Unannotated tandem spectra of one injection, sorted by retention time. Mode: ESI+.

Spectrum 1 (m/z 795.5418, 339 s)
strong (>30%): 795.541
medium (5-30%): 792.603
weak (<5%): 174.029 179.976 185.131 310.994 347.164 407.687 441.149 469.113 471.171 537.981 612.125 692.156

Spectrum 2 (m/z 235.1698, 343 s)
strong (>30%): 235.172
medium (5-30%): 77.876 84.025 105.005 123.045 146.997 173.903 179.104 182.958 187.946 193.956 209.018 211.109 211.138

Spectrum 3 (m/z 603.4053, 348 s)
strong (>30%): 341.314 603.408
medium (5-30%): 154.934 161.081 172.943 195.963 213.972 341.707 366.851 462.023 487.182 522.708 539.255 571.830

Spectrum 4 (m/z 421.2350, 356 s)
strong (>30%): 421.238
medium (5-30%): 91.054 99.988 146.983 184.074 218.914 236.834 245.077 252.268 313.203 318.979 321.148 355.234 419.185

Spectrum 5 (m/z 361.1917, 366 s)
strong (>30%): 359.295 361.195
medium (5-30%): 144.106 201.169 202.079 205.194 209.159 225.162 257.142 275.162 279.136 311.021 341.283 359.157

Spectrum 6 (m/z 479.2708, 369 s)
strong (>30%): 339.290 433.235 476.279
medium (5-30%): 80.948 95.088 209.824 223.156 308.293 340.294 389.764 431.176 451.277 452.287 462.303

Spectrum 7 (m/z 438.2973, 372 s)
strong (>30%): 438.303
medium (5-30%): 155.014 195.100 216.031 266.281 267.287 284.293 299.263 325.103 334.871 420.290 429.262 436.289
weak (<5%): 233.174

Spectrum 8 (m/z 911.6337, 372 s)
strong (>30%): 911.635
medium (5-30%): 184.070 317.070 909.188
weak (<5%): 281.044 322.873 339.221 343.882 375.799 549.060 614.966 761.502 844.133 908.674

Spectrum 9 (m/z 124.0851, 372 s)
strong (>30%): 124.087
medium (5-30%): 84.043
weak (<5%): 99.948

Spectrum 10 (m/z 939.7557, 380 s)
strong (>30%): 339.222 357.232 639.488 640.492
medium (5-30%): 321.210 340.226 345.239 358.236 375.242 641.494
weak (<5%): 376.247

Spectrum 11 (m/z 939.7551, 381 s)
strong (>30%): 339.222 357.231 639.488 640.492
medium (5-30%): 321.212 340.226 345.241 358.236 375.243 641.495
weak (<5%): 376.244 642.497

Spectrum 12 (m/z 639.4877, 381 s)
strong (>30%): 339.222 357.232 358.236 375.240 639.487
medium (5-30%): 321.208 340.224 359.238 376.249
weak (<5%): 339.154 343.200 357.164 380.247 637.395

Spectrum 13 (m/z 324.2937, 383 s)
strong (>30%): 83.085 91.057 109.100 135.119 149.137 165.168 195.174 198.110 199.170 200.916 265.257 266.248 283.271 284.268

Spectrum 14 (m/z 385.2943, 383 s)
strong (>30%): 385.294
medium (5-30%): 120.089 174.086 205.195 240.129 324.254 349.413 357.237 367.344
weak (<5%): 116.070 169.045 230.996 366.240 368.226

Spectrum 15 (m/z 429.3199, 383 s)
strong (>30%): 429.321
medium (5-30%): 156.084 158.976 165.091 290.167 317.080 340.227 411.786 427.091
weak (<5%): 243.290 309.332 339.222 355.192 410.314

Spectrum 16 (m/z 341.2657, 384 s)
strong (>30%): 341.269
medium (5-30%): 83.076 98.068 166.956 181.101 190.964 280.272 304.098 312.077 323.167 323.265 339.076 339.148 339.225

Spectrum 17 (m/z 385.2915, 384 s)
strong (>30%): 385.292
medium (5-30%): 83.085 129.061 155.038 251.977 256.121 339.214 342.372 345.239 350.400 357.237 360.975 375.240 383.300

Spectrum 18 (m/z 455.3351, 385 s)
strong (>30%): 313.277 455.339
medium (5-30%): 81.073 98.090 115.039 282.279 314.269 363.283 367.174 393.233 436.204 436.282 437.352 453.117

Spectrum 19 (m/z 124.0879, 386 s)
strong (>30%): 124.086
medium (5-30%): 84.042 99.947

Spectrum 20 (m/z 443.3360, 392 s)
strong (>30%): 443.339
medium (5-30%): 102.963 165.089 299.263 384.166
weak (<5%): 166.097 215.179 235.999 253.195 336.922 354.898 357.236 386.282 402.051

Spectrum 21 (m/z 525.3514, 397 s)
strong (>30%): 341.304 525.352
medium (5-30%): 99.043 99.116 117.095 177.112 186.128 217.090 242.047 309.016 339.305 522.351 522.591 523.263

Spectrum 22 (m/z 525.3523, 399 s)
strong (>30%): 341.308 525.354
medium (5-30%): 88.038 133.086 184.078 209.073 218.062 327.218 342.310 354.302 466.373 509.412 522.805 523.348

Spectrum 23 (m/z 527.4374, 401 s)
strong (>30%): 177.115 184.075 327.205 341.307 509.393 525.235 525.355
medium (5-30%): 89.060 117.074 123.116 231.157 248.818 525.860 527.437

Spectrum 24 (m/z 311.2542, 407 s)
strong (>30%): 311.254
medium (5-30%): 105.043 110.057 133.115 162.114 168.038 204.998 222.848 252.135 270.276 309.146

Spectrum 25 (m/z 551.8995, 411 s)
strong (>30%): 99.006 117.089 184.077 186.078 215.059 234.184 251.066 281.216 333.211 369.329 439.096 472.166 528.615 549.917

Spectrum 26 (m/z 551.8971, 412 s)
strong (>30%): 81.029 146.099 175.131 215.145 216.152 253.174 255.212 273.195 411.243 481.222 503.295 545.126 549.276 549.408

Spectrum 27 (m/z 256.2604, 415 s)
strong (>30%): 256.264
medium (5-30%): 93.069 98.105 115.074 135.117 162.111 196.023 217.062 231.942 234.150 235.162 236.161 239.257 246.173

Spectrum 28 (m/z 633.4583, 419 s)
strong (>30%): 633.459
medium (5-30%): 119.091 337.106 347.054 397.170 585.035 607.512
weak (<5%): 120.079 144.101 192.999 369.181 498.159 552.269 567.198

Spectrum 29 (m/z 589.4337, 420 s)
strong (>30%): 589.428
medium (5-30%): 258.267 267.150 343.164
weak (<5%): 153.090 244.171 254.845 262.153 311.157 317.060 327.290 368.194 387.336 551.269

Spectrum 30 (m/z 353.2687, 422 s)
strong (>30%): 353.268
weak (<5%): 170.154 181.191 184.073 246.235 251.279 295.102 313.294 317.292 330.894 331.302 338.324 338.345 351.185

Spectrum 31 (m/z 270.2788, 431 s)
strong (>30%): 270.282
medium (5-30%): 83.086 131.103 138.140 156.013 187.928 202.098 212.127 228.237 230.244 231.012 231.126

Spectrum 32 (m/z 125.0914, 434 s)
strong (>30%): 83.054 119.958

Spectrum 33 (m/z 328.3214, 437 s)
strong (>30%): 328.325
medium (5-30%): 80.948 97.101 122.983 123.083 127.148 137.134 171.081 207.136 227.086 228.050 310.317
weak (<5%): 206.135 304.932

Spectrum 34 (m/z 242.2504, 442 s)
strong (>30%): 242.251
medium (5-30%): 83.089 108.044 118.975 166.987 186.191 191.189 229.036
weak (<5%): 84.080 127.005 157.049 207.155

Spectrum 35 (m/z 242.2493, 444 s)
strong (>30%): 242.251
medium (5-30%): 83.084 224.246
weak (<5%): 85.065 85.099 140.135 206.146

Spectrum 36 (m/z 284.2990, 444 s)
strong (>30%): 284.301
medium (5-30%): 82.940 92.971 95.085 125.096 140.115 150.140 153.167 163.150 209.194 242.245 243.253 247.098 268.299

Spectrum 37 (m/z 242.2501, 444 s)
strong (>30%): 242.251
medium (5-30%): 83.083 84.081
weak (<5%): 83.017 85.100 98.104 109.038 111.114 121.101 151.099 191.103 198.960 206.153

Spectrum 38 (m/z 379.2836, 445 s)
strong (>30%): 379.287
medium (5-30%): 90.977 115.964 151.077 151.099 179.098 195.126 280.331 290.893 319.164 341.189 358.973 361.327 377.233

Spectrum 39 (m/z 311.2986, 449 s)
strong (>30%): 270.279 271.288
medium (5-30%): 107.093 109.105 152.007 183.058 247.248 249.179 272.286 292.269 309.157 311.295

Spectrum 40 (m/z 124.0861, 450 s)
strong (>30%): 124.087
weak (<5%): 123.092 123.960 124.060

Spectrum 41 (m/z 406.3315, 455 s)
strong (>30%): 406.332
medium (5-30%): 84.078 123.117 155.016 163.112 179.181 184.072 255.232 270.013 337.092 340.305 350.229 360.327 361.326

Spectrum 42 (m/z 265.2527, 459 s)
strong (>30%): 80.949 83.087 84.089 95.078 97.104 107.086 111.108 121.100 163.144 207.134 208.214 227.022 245.107 247.243

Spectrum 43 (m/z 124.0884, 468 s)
strong (>30%): 124.087
weak (<5%): 115.959

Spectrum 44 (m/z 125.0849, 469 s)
strong (>30%): 125.084
medium (5-30%): 84.043 85.076 107.059 115.961 116.972 117.880

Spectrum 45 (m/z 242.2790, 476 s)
strong (>30%): 83.089 112.965 127.150 223.178
medium (5-30%): 139.987 173.075 201.958

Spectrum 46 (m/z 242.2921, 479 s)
strong (>30%): 90.976 161.974 174.993 184.893 202.142

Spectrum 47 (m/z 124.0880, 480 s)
strong (>30%): 124.087
weak (<5%): 97.039 116.967

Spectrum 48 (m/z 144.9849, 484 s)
strong (>30%): 121.966
medium (5-30%): 122.969 131.961 144.981

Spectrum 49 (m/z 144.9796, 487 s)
strong (>30%): 121.966 144.979
medium (5-30%): 98.964 123.963 131.966

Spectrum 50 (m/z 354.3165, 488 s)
strong (>30%): 331.300 354.319
medium (5-30%): 74.938 75.023 123.040 127.098 159.117 226.953 234.179 291.195 295.283 313.291 332.309 350.326

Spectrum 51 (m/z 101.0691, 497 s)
strong (>30%): 101.070
medium (5-30%): 83.086 98.012

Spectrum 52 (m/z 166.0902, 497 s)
strong (>30%): 124.087
medium (5-30%): 83.060 107.061 123.091 125.071 139.058 148.083 149.090

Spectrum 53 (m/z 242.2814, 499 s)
strong (>30%): 242.285
medium (5-30%): 135.081 146.075
weak (<5%): 85.065 175.031 176.071 184.864 184.893 194.095 202.896 229.093

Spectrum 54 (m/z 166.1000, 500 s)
strong (>30%): 124.087
medium (5-30%): 83.061 123.936 125.067
weak (<5%): 81.043 126.080

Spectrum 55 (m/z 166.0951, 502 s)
strong (>30%): 124.087 166.099
medium (5-30%): 125.067 126.080
weak (<5%): 82.018 83.028 83.059 84.046 109.089 121.079 125.084 125.116 149.069 149.085

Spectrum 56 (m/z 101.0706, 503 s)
strong (>30%): 101.070
medium (5-30%): 88.496

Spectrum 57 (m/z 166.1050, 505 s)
strong (>30%): 124.088
medium (5-30%): 83.058 123.090 125.086 126.067 136.103 138.102 148.085
weak (<5%): 125.039 137.076 149.076 151.048

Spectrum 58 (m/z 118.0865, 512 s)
strong (>30%): 118.086
medium (5-30%): 100.113
weak (<5%): 76.933

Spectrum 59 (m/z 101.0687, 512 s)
strong (>30%): 101.071
medium (5-30%): 98.009
weak (<5%): 99.006

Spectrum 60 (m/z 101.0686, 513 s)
strong (>30%): 101.071
medium (5-30%): 83.025 99.009

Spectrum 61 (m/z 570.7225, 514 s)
strong (>30%): 570.721
medium (5-30%): 81.028 152.967 215.139 233.913 245.167 315.883 346.782 380.750 403.213 428.321 539.428 554.524 557.450

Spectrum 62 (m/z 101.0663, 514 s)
strong (>30%): 101.070
medium (5-30%): 89.003 98.005
weak (<5%): 83.084

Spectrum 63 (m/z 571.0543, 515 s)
strong (>30%): 571.055
medium (5-30%): 117.091 146.119 215.120 215.156 224.881 233.173 283.036 285.817 336.995 399.032 447.297 568.562 569.073

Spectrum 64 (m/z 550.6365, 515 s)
strong (>30%): 298.348 299.349 547.495
medium (5-30%): 115.074 148.044 175.143 208.906 218.921 244.167 267.119 289.029 481.248 495.328 543.887

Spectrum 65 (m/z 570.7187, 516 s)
strong (>30%): 570.720
medium (5-30%): 117.092 424.736
weak (<5%): 81.031 140.068 184.891 190.899 299.273 331.240 409.270 485.476 499.669 505.338 568.554

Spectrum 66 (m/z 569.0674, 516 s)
strong (>30%): 81.030 90.977 117.094 192.021 229.146 247.834 248.839 282.286 284.298 284.812 331.224 342.780 521.213 566.572

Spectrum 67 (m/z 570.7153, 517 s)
strong (>30%): 570.719
medium (5-30%): 184.891 215.148
weak (<5%): 81.024 117.089 157.107 186.132 259.164 305.879 482.688 516.345 544.719 563.268 567.372

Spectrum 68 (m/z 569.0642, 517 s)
strong (>30%): 184.890 186.127 187.131 216.169 244.165 255.161 267.176 311.313 325.219 389.761 409.759 429.282 525.854 566.538

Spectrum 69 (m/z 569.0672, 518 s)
strong (>30%): 117.086 184.888 186.122 213.153 247.822 273.150 282.276 302.218 331.230 348.791 562.283 565.552 565.863 566.184

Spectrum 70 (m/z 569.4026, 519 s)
strong (>30%): 81.030 115.075 117.092 121.062 190.902 215.155 267.181 267.847 484.949
medium (5-30%): 160.023 233.168 285.808 302.206 565.128

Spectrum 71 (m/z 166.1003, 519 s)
strong (>30%): 124.087 166.098
medium (5-30%): 83.062 84.036 97.102 107.063 125.079
weak (<5%): 85.040 122.075 124.049 138.092 149.087

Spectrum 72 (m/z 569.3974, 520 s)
strong (>30%): 117.089 187.122 233.115 235.175 244.165 247.827 291.219 311.315 358.730 438.304 537.336 546.302 566.568 567.666

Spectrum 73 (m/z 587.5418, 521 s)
strong (>30%): 587.546
medium (5-30%): 80.948 189.056 226.950 256.883 284.810 290.835 297.332 343.171 352.803 403.185 553.339 585.446 585.494

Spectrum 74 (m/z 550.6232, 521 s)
strong (>30%): 550.631
medium (5-30%): 298.345
weak (<5%): 128.959 190.901 199.170 216.926 282.284 296.056 321.019 502.501 507.752 510.994 547.496 548.332

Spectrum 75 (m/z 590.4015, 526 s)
strong (>30%): 587.549 588.556 590.403
medium (5-30%): 117.094 264.269 576.571 588.467 588.508
weak (<5%): 190.898 228.819 267.179 282.279 352.801 447.295

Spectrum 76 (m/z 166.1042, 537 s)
strong (>30%): 124.087
medium (5-30%): 83.059 84.042 107.056 122.086 125.071 125.084 139.090 148.086 149.085

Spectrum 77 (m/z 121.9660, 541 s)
strong (>30%): 121.966
medium (5-30%): 103.956 114.969

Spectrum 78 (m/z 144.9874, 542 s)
strong (>30%): 121.966
medium (5-30%): 104.046 131.960
weak (<5%): 118.968 122.023 123.965

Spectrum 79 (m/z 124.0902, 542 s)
strong (>30%): 124.087
weak (<5%): 81.066 83.060 84.047 97.074 107.058

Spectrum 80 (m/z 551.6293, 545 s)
strong (>30%): 551.636
medium (5-30%): 90.977 184.892 218.921 298.350
weak (<5%): 87.039 216.921 289.875 298.309 300.351 437.765 494.092 548.400 548.862

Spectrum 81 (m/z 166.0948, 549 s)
strong (>30%): 124.087 166.098
medium (5-30%): 125.068 125.091 148.088 149.074
weak (<5%): 108.080 120.083 126.074 149.102

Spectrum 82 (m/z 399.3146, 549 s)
strong (>30%): 90.975 127.073 168.037 181.087 184.927 190.895 226.957 233.061 244.854 259.127 284.809 298.783 353.248 355.211

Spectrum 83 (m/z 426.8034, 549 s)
strong (>30%): 90.977
medium (5-30%): 184.893 190.904 191.026 191.909 226.949 240.268 258.893 286.055 295.166 332.076 358.990 408.389 425.172

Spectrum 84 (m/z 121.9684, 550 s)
strong (>30%): 121.964
medium (5-30%): 105.069

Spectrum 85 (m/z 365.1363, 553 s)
strong (>30%): 90.977 158.958 226.951 252.876 310.938
medium (5-30%): 82.941 168.037 184.888 227.955 244.118 282.825 299.013 320.868 331.355

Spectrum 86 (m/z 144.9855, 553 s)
strong (>30%): 121.966
medium (5-30%): 131.962 144.982
weak (<5%): 117.980 123.964

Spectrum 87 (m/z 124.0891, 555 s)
strong (>30%): 124.087
weak (<5%): 83.062

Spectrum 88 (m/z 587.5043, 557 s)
strong (>30%): 226.950 587.511
medium (5-30%): 80.947 87.982 169.037 184.886 190.905 195.179 284.822 285.815 323.159 352.900 494.892 585.491

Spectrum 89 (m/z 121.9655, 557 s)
strong (>30%): 121.964
medium (5-30%): 82.067 108.010 114.932

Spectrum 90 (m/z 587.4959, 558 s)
strong (>30%): 226.951 333.279 474.981 585.493
medium (5-30%): 123.051 169.035 184.887 195.974 352.801 352.892 380.222 386.958 500.866 541.426

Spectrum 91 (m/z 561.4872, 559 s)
strong (>30%): 226.953 310.311 559.384 559.513 561.494
medium (5-30%): 90.976 154.004 158.956 161.121 188.916 282.285 333.275 457.816 500.968

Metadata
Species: Homo sapiens
Mass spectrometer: impact
Clinical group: healthy
Extract: ethanol-water (9:1)
Material: feces
Method: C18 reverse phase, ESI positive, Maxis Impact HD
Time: day 12
Project: Malawi Legume Study
Tags: Stool, metabolomics
